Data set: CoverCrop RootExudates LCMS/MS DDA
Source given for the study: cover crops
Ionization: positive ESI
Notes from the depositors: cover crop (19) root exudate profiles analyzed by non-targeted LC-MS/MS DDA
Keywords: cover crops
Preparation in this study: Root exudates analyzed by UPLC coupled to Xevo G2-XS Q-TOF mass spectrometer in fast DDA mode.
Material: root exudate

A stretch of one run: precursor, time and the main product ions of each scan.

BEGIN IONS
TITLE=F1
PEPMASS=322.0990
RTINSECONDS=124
70.0653 95
84.0801 103
111.0613 142
116.0676 195
116.0740 102
125.0231 301
127.0541 93
130.0929 113
132.0802 95
142.0664 508
142.0750 92
144.0835 378
149.0251 117
151.0813 84
152.0476 101
158.0585 111
160.0754 999
161.0768 180
175.1202 257
234.1099 115
258.1457 130
304.1738 111
END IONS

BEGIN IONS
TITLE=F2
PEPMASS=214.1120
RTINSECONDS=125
67.0395 46
68.0520 104
70.0598 116
70.0656 333
70.0724 82
72.0418 55
72.0498 81
72.0793 188
83.0842 49
83.0898 48
85.0337 199
95.0875 60
98.1017 58
109.0659 51
114.0556 221
116.0713 999
132.0643 143
132.0735 237
138.0918 55
151.0373 51
151.0788 70
168.0497 65
END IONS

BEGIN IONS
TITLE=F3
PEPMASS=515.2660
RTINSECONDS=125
101.1107 103
116.0756 108
130.0433 111
140.0695 109
164.8394 106
201.0901 98
206.1553 98
207.0805 119
209.1937 143
212.0916 226
249.0118 133
249.0749 123
291.2454 201
293.1160 121
317.1560 126
335.2333 999
336.2455 244
341.1773 121
354.2577 224
393.4798 108
479.1880 126
497.2787 153
END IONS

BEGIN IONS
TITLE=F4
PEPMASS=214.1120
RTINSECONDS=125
55.0538 78
69.0351 187
70.0664 999
72.0450 300
72.0758 125
72.0825 596
83.0843 309
83.0904 128
84.0443 99
85.0269 266
85.0334 220
87.0491 92
95.0844 78
97.0265 86
114.0502 82
114.0575 216
115.0379 107
115.0600 132
116.0674 485
116.0735 758
122.1010 94
132.0704 298
END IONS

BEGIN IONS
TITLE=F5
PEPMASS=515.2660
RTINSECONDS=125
84.0859 116
122.0134 154
127.0352 125
130.0486 197
130.0914 261
140.0704 116
157.0966 186
191.1157 130
213.1303 119
215.1483 194
226.0826 119
233.1001 212
255.0907 206
262.9755 148
268.1346 157
291.2380 189
307.1057 133
318.1520 174
335.2380 999
336.2363 133
363.0096 119
453.2513 125
END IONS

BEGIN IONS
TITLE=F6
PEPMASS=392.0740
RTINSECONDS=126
85.0269 47
113.0001 30
114.1317 30
128.0689 33
141.0011 999
142.0009 57
142.0091 37
150.0562 29
165.1221 65
166.0951 32
178.0908 30
191.0911 40
209.0963 26
213.0203 283
230.0494 38
230.0567 86
231.1591 43
245.0453 35
262.0557 50
272.0576 41
279.1008 140
318.0766 27
END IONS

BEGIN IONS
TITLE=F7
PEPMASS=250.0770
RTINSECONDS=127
106.0667 13
122.0956 15
132.0794 13
132.0862 16
134.0977 199
135.1045 15
147.0649 14
147.0762 20
162.0924 472
163.1012 21
176.1049 23
176.1135 36
188.0633 12
188.0754 12
190.0865 999
191.0832 23
191.0907 62
204.1051 53
206.0802 117
206.0924 30
222.1111 26
232.0965 25
END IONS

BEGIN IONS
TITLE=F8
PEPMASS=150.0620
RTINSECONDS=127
66.0365 48
77.0438 232
90.0532 54
91.0537 91
92.0508 434
93.0534 80
93.0612 90
94.0698 48
106.0603 195
106.0682 656
107.0746 999
108.0819 630
108.0913 218
109.0839 45
119.0634 71
120.0910 38
121.0848 36
130.0646 57
132.0851 57
133.0562 64
133.0956 36
135.0831 41
END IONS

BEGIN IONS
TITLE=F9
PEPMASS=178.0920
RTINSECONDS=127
70.0709 101
91.0550 131
104.0719 98
107.0745 116
119.0554 107
120.0794 491
120.0887 339
121.0857 381
121.0922 267
132.0497 257
134.0949 326
134.1042 459
135.1066 999
136.0788 138
136.1027 300
144.0825 257
144.0894 116
145.0920 579
149.0261 113
158.1009 336
160.1124 214
170.9066 134
END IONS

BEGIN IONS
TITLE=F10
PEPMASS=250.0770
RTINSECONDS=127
106.0655 13
120.0866 34
121.0657 15
125.0779 14
134.0966 187
135.0992 18
139.0590 14
144.0637 13
144.0963 17
146.0949 28
162.0935 365
163.0961 39
188.0662 26
188.0780 15
190.0867 999
191.0840 31
191.0927 25
204.1039 47
206.0793 94
207.0970 28
220.1013 16
232.0978 33
END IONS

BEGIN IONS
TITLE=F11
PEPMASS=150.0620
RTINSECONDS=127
65.0375 96
68.9807 54
69.0740 72
76.0278 45
79.0544 224
80.0520 67
91.0517 43
93.0543 45
93.0638 45
94.0327 58
103.0615 112
104.0522 83
106.0629 592
106.0708 442
107.0746 932
108.0836 999
108.0950 224
109.0797 45
110.0923 90
120.0914 144
121.0935 63
123.0587 45
END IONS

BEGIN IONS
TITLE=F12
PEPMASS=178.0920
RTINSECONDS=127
91.0559 294
91.0629 80
103.0568 89
105.0690 154
106.0686 123
117.0574 85
117.0670 86
119.0509 94
120.0835 526
121.0893 699
122.0964 123
132.0869 99
133.0795 92
134.0937 506
134.1075 118
135.1029 999
135.1129 266
136.0869 92
136.1035 98
144.0773 78
145.0896 406
163.0995 178
END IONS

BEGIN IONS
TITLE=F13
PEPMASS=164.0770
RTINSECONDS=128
79.0542 79
91.0545 112
93.0553 66
104.0522 30
105.0727 66
106.0681 138
107.0623 35
107.0758 90
109.0779 29
118.0694 110
120.0834 258
121.0210 29
121.0329 47
121.0885 999
122.0934 336
122.1074 59
123.0901 36
136.0517 30
146.0664 44
146.0927 33
147.1035 41
153.0850 66
END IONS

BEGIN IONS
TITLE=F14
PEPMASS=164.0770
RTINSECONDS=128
81.0700 53
91.0546 26
93.0309 51
105.0723 32
106.0612 62
106.0689 137
107.0735 48
108.0792 28
117.0536 35
119.0447 33
120.0506 47
120.0825 468
121.0887 999
122.0953 298
127.0564 28
130.0664 46
131.0716 35
146.1014 49
147.0878 39
147.1008 35
148.0806 36
148.1090 47
END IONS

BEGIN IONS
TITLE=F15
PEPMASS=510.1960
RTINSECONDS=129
112.0817 365
130.1042 429
167.0763 297
173.1444 438
175.1231 999
176.1233 281
195.0903 272
197.1378 272
217.1375 512
224.0925 660
231.1275 363
232.1559 433
277.1701 314
289.1730 330
299.1720 347
331.1540 272
348.1565 272
380.1661 347
413.1985 322
415.1533 405
432.1573 330
493.2372 355
END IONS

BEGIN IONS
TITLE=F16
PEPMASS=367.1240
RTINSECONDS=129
110.0626 84
114.0555 79
120.0824 73
124.0840 78
127.0690 89
127.0881 172
129.1018 67
130.0518 150
136.0741 93
156.0340 76
160.1089 78
184.0847 68
200.0564 223
205.0999 999
206.1059 98
210.0786 83
223.1057 100
228.0470 78
309.0968 105
322.1877 69
350.1526 79
367.1279 83
END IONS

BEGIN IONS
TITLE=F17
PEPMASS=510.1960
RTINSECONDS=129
110.0742 534
146.0647 561
162.0891 575
164.0977 547
173.1342 575
173.1551 876
174.0533 643
192.0616 671
195.0903 534
211.0838 602
213.0913 999
214.1342 561
235.0818 534
262.0887 630
299.1615 616
352.1197 534
358.1841 739
369.1597 643
386.1286 506
430.1937 616
444.1811 452
510.1908 577
END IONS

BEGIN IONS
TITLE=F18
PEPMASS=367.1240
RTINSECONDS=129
70.0681 179
110.0682 184
120.0807 153
128.1535 121
130.0503 320
134.0488 121
155.0712 351
156.0692 153
159.1156 147
162.0456 133
175.1154 137
188.0762 131
200.0536 221
205.0949 999
205.1064 431
206.1028 160
211.1150 129
228.0563 166
230.0854 334
236.0846 192
279.1837 168
288.1351 129
END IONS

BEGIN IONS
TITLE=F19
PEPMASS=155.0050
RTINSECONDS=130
65.0401 51
68.9977 46
81.0347 999
82.0384 101
82.0571 67
83.0598 67
83.0840 106
83.0914 62
91.0528 55
92.0501 71
93.0418 51
93.0701 46
96.0470 115
97.0652 46
108.0782 113
109.0298 422
113.0785 53
122.0887 48
137.0182 128
137.0242 248
138.1280 48
141.0274 51
END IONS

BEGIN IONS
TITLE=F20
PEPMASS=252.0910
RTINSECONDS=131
70.0660 127
84.0860 133
86.1028 111
103.0564 161
109.0391 172
110.0757 97
120.0820 702
121.0272 188
122.0979 320
122.1032 131
136.0715 103
149.0233 999
149.0311 425
150.0267 208
164.9989 135
177.0782 111
178.0576 108
180.0889 251
189.1073 102
192.1400 104
193.0406 147
193.0527 469
END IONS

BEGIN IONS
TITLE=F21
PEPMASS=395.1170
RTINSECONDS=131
86.1005 61
112.0845 57
120.0791 56
130.0465 56
135.0692 63
136.0751 53
187.0919 63
192.0189 61
194.0495 59
211.0809 72
215.0833 999
221.1374 69
233.0927 368
233.1077 84
236.1066 56
265.0818 104
267.1783 74
311.1588 73
319.1216 55
336.1855 66
375.1181 55
378.2036 80
END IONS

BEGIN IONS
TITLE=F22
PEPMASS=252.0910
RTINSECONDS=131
70.0625 41
108.0755 40
109.0646 51
115.0552 60
119.0879 44
120.0811 290
121.0686 40
122.1070 128
123.0992 66
125.0221 50
134.0977 55
146.0975 50
149.0248 999
150.0267 168
156.0436 48
156.0803 89
166.0894 61
192.0910 41
193.0421 44
193.0531 158
193.0662 40
206.1216 68
END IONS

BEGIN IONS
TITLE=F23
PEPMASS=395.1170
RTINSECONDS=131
70.0676 147
97.0294 141
132.1021 136
144.0705 159
147.0850 121
177.0621 147
177.1207 170
179.0763 114
192.0678 110
203.0958 110
215.0857 999
219.0760 127
222.0932 110
230.1319 145
233.0878 309
233.0982 540
235.0223 208
240.1161 118
241.0973 145
250.1538 212
281.1581 239
377.1266 130
END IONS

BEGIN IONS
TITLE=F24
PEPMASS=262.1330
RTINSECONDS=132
83.0841 45
83.0902 35
84.0455 56
96.0418 125
96.0481 83
97.0324 48
112.1115 999
112.1204 295
113.1175 48
115.0476 37
120.0798 45
134.0954 99
144.0394 42
144.0638 69
162.0946 38
174.1182 39
174.1301 125
192.1901 47
200.1543 49
226.1487 122
244.1537 532
247.0860 38
END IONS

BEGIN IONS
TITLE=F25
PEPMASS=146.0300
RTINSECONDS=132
75.0281 140
77.0369 103
89.0399 69
90.0453 98
91.0516 658
91.0611 180
92.0664 287
97.0182 59
101.0357 211
101.0445 103
103.0605 98
115.0568 93
117.0592 91
118.0621 278
118.0717 361
128.0473 999
128.0557 677
129.0476 210
130.0620 206
131.0707 211
131.0794 103
132.0609 101
END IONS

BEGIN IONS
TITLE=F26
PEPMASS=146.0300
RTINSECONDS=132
57.0348 48
75.0222 37
77.0385 369
89.0393 85
91.0526 302
91.0580 356
92.0497 37
92.0600 103
93.0569 37
101.0404 432
102.0449 37
103.0539 125
116.0569 52
117.0600 474
118.0647 196
119.0754 70
128.0487 999
129.0466 101
129.0546 130
130.0646 222
131.0675 174
131.0798 80
END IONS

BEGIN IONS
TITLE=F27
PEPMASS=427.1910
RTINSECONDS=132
70.0628 293
112.0862 597
116.0681 333
116.0743 378
124.0805 228
157.1121 448
158.0921 999
158.1132 270
175.1206 528
224.0863 301
224.0962 398
242.1007 262
255.1232 327
260.1158 399
265.0997 228
288.1511 254
294.1683 280
302.1346 558
319.1585 346
357.2119 254
410.1838 378
410.2004 648
END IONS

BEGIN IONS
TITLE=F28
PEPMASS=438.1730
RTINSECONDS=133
97.0307 221
130.0471 134
158.0435 176
176.0725 98
181.9683 100
200.0851 108
217.1031 170
240.1174 98
245.1130 267
258.1244 335
258.1378 999
259.1319 193
260.0956 93
273.1761 102
276.1385 178
276.1505 148
277.1365 137
279.7651 135
335.0953 91
420.1886 217
421.2063 132
438.1785 127
END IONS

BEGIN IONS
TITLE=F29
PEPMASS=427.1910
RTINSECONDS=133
70.0666 419
91.0551 317
112.0847 167
112.0929 270
116.0711 151
130.0455 175
157.1081 300
158.0917 999
158.1041 139
160.1154 143
175.1207 217
238.1315 160
242.1096 164
248.1566 145
260.1135 180
302.1323 398
319.1673 153
320.1580 189
410.1861 291
410.2044 269
410.2217 172
411.2004 205
END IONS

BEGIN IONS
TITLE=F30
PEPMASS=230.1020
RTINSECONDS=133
70.0613 138
70.0734 143
93.0732 129
95.0812 255
105.0576 112
107.0892 384
108.0786 201
109.1079 139
110.0955 598
110.1025 554
112.0809 140
113.0638 145
123.0814 999
130.0596 161
135.0782 185
136.0620 139
154.0883 188
155.0726 105
172.0879 112
184.0907 139
185.0772 228
196.0459 132
END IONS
